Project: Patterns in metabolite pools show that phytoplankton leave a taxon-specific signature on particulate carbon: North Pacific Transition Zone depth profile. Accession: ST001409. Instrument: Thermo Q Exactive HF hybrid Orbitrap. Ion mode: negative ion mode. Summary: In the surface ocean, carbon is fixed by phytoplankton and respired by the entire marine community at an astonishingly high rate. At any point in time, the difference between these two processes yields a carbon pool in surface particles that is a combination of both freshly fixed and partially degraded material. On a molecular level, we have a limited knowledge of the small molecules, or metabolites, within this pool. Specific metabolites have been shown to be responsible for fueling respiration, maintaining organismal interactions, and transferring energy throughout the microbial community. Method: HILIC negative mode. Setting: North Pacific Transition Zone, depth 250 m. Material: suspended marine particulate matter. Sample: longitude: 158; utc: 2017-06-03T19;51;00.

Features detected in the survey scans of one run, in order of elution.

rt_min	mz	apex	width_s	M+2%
3.93	91.029	3.5e5	6	-
3.93	238.109	2.0e5	35	-
3.93	112.998	1.5e5	36	-
3.93	100.039	1.1e5	7	-
3.94	82.040	4.3e5	5	-
3.94	132.056	4.3e5	5	-
3.94	86.024	3.2e5	10	-
3.94	81.045	2.9e5	5	-
3.94	123.055	2.4e5	5	-
3.94	124.051	2.4e5	6	-
3.94	134.035	1.7e5	9	-
3.94	98.024	1.6e5	5	-
3.94	61.037	1.5e5	13	-
3.94	171.066	1.4e5	15	-
3.96	105.935	1.1e5	13	-
3.96	213.073	1.0e5	5	-
3.96	169.069	1.0e5	5	-
3.97	560.877	1.3e5	9	-
3.99	154.087	1.4e5	38	-
4.02	173.045	9.8e4	7	-
4.03	61.027	3.5e5	9	-
4.03	151.039	1.1e5	16	-
4.05	167.054	1.2e5	5	-
4.08	421.169	1.3e5	24	-
4.08	199.170	9.8e4	7	-
4.08	93.045	9.3e4	7	-
4.10	80.011	1.1e5	10	-
4.11	377.143	2.9e5	144	-
4.11	227.567	2.3e5	21	-
4.11	60.979	1.5e5	24	-
4.14	112.985	1.4e5	13	-
4.17	61.027	3.5e5	31	-
4.17	60.974	1.9e5	12	-
4.17	74.993	1.8e5	14	-
4.17	238.128	1.2e5	7	-
4.19	171.066	1.3e5	7	-
4.20	110.975	1.7e5	10	-
4.22	98.024	1.5e5	13	-
4.22	92.024	1.3e5	6	-
4.23	157.015	1.5e5	91	-
